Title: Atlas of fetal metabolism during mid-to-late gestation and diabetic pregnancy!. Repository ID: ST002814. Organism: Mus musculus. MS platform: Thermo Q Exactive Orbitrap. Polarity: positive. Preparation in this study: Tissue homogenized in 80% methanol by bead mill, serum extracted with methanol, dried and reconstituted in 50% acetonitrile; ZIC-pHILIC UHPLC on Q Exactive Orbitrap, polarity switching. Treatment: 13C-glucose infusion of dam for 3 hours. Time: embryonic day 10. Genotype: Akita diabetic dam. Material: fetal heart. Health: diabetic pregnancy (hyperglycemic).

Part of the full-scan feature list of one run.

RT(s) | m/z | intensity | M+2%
109 | 211.096 | 2.9e5 | -
109 | 157.122 | 2.8e5 | -
111 | 276.180 | 3.9e5 | -
111 | 278.159 | 3.9e5 | -
111 | 216.195 | 3.6e5 | -
111 | 280.175 | 3.5e5 | -
111 | 266.159 | 3.5e5 | -
111 | 334.728 | 3.2e5 | -
111 | 137.096 | 3.1e5 | -
111 | 286.164 | 2.9e5 | -
114 | 122.096 | 3.0e5 | -
114 | 292.211 | 2.9e5 | -
114 | 292.175 | 2.7e5 | -
114 | 220.154 | 2.6e5 | -
114 | 213.112 | 2.3e5 | -
117 | 143.106 | 3.9e5 | -
117 | 121.101 | 3.7e5 | -
117 | 228.159 | 3.6e5 | -
117 | 128.107 | 2.7e5 | -
117 | 226.143 | 2.3e5 | -
117 | 72.044 | 2.1e5 | -
119 | 187.096 | 2.9e5 | -
119 | 229.154 | 2.6e5 | -
122 | 395.362 | 3.3e5 | -
122 | 302.244 | 3.0e5 | -
122 | 217.154 | 2.9e5 | -
122 | 280.310 | 2.5e5 | -
125 | 383.326 | 2.6e5 | -
125 | 191.091 | 2.4e5 | -
125 | 425.156 | 1.8e5 | -
125 | 175.096 | 1.7e5 | -
125 | 138.091 | 1.3e5 | -
125 | 236.149 | 1.2e5 | -
128 | 441.151 | 2.5e5 | -
128 | 172.096 | 1.8e5 | -
128 | 152.070 | 1.7e5 | -
131 | 144.102 | 2.7e5 | -
131 | 462.297 | 2.7e5 | -
131 | 100.076 | 2.7e5 | -
131 | 311.305 | 2.4e5 | -
